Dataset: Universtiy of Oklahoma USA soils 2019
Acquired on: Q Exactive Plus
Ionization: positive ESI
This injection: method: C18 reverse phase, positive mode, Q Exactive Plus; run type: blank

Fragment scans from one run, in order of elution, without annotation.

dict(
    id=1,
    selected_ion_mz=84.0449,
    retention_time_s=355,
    msms=[(56.050, 237), (84.045, 999)]
)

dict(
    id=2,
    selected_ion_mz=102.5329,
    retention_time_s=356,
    msms=[(56.965, 999), (70.013, 142), (79.018, 478), (88.023, 165)]
)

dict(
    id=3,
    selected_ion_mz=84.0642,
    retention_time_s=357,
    msms=[(56.050, 999), (67.055, 40)]
)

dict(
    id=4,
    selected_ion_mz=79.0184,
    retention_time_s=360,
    msms=[(58.063, 52), (61.011, 105), (62.019, 62), (63.998, 587), (65.510, 50), (67.153, 50), (71.184, 219), (77.350, 52), (79.022, 999)]
)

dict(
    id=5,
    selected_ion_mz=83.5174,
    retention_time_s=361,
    msms=[(56.050, 999), (70.834, 481), (70.838, 493)]
)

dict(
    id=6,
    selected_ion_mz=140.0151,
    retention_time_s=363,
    msms=[(56.966, 340), (57.935, 38), (57.972, 21), (73.041, 22), (74.097, 999), (94.066, 26), (112.076, 29), (114.089, 99), (116.972, 190)]
)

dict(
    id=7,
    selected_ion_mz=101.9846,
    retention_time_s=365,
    msms=[(56.965, 999), (70.013, 145), (79.018, 517), (88.024, 247)]
)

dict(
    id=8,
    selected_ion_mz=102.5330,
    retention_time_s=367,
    msms=[(56.965, 999), (70.013, 131), (79.018, 445), (88.024, 187)]
)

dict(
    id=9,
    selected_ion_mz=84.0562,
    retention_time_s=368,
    msms=[(56.050, 968), (67.055, 43), (84.056, 999)]
)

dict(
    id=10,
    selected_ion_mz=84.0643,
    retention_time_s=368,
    msms=[(56.050, 999), (57.070, 30), (65.888, 28)]
)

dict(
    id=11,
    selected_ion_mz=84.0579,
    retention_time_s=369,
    msms=[(56.050, 999), (57.027, 25), (67.055, 29), (84.056, 904)]
)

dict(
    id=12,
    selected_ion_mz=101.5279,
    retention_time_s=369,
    msms=[(56.965, 999), (59.061, 41), (70.013, 171), (79.018, 480), (88.024, 157)]
)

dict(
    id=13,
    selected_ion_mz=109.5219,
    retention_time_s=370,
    msms=[(72.938, 43), (77.999, 118), (86.007, 33), (87.004, 999), (90.948, 28), (96.010, 130)]
)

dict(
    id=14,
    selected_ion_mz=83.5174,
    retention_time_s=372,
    msms=[(55.629, 188), (56.050, 999), (66.629, 185), (70.838, 383)]
)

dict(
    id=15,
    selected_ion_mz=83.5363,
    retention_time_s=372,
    msms=[(55.055, 63), (56.050, 999), (76.428, 49), (81.389, 50)]
)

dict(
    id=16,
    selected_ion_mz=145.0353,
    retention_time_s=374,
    msms=[(60.987, 30), (62.930, 71), (78.998, 59), (84.960, 29), (97.008, 114), (103.955, 26), (104.009, 35), (120.024, 21), (121.966, 173), (122.019, 999), (140.030, 27), (145.035, 224)]
)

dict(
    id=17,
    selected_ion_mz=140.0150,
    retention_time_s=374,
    msms=[(56.965, 320), (57.935, 36), (74.097, 999), (114.089, 59), (116.972, 173)]
)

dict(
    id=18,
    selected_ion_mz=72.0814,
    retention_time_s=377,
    msms=[(53.039, 12), (53.973, 8), (55.019, 38), (55.055, 404), (56.050, 11), (57.058, 107), (72.081, 999)]
)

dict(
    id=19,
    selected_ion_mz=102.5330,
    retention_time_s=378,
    msms=[(56.965, 999), (70.013, 114), (79.018, 396), (88.023, 177)]
)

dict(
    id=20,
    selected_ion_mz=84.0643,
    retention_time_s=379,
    msms=[(56.050, 999)]
)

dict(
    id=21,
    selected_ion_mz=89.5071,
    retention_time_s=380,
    msms=[(70.066, 108), (72.045, 113), (72.081, 999), (81.884, 25)]
)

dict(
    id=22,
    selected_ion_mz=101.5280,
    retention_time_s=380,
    msms=[(56.965, 999), (59.061, 49), (70.013, 155), (79.018, 494), (88.024, 166)]
)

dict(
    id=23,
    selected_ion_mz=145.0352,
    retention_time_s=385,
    msms=[(60.987, 35), (62.930, 88), (78.998, 58), (84.960, 23), (97.008, 135), (103.956, 33), (104.009, 37), (120.024, 30), (121.966, 229), (122.019, 999), (140.030, 33), (145.035, 227)]
)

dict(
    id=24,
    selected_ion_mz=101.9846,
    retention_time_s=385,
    msms=[(56.965, 999), (70.013, 161), (79.018, 572), (88.024, 214)]
)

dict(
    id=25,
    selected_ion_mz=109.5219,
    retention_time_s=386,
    msms=[(69.045, 30), (72.938, 38), (77.999, 125), (86.007, 21), (87.004, 999), (96.010, 107)]
)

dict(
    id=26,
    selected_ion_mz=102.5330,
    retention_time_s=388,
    msms=[(56.965, 999), (70.013, 144), (79.018, 402), (88.023, 177)]
)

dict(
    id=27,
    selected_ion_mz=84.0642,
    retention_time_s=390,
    msms=[(56.050, 999), (67.055, 31)]
)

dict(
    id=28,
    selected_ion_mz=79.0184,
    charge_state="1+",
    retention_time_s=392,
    msms=[(60.330, 40), (61.011, 107), (63.998, 401), (66.125, 54), (73.942, 42), (79.022, 999)]
)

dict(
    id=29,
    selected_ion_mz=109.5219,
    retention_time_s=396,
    msms=[(72.938, 40), (77.999, 126), (86.007, 36), (87.004, 999), (90.948, 31), (96.010, 128), (98.014, 25)]
)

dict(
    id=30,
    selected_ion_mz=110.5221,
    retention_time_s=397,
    msms=[(56.965, 110), (60.045, 66), (69.045, 36), (72.938, 57), (77.999, 113), (79.018, 43), (87.004, 999), (88.005, 210), (88.024, 98), (90.948, 34), (93.045, 21), (96.010, 123), (97.010, 126), (97.029, 28), (99.014, 68)]
)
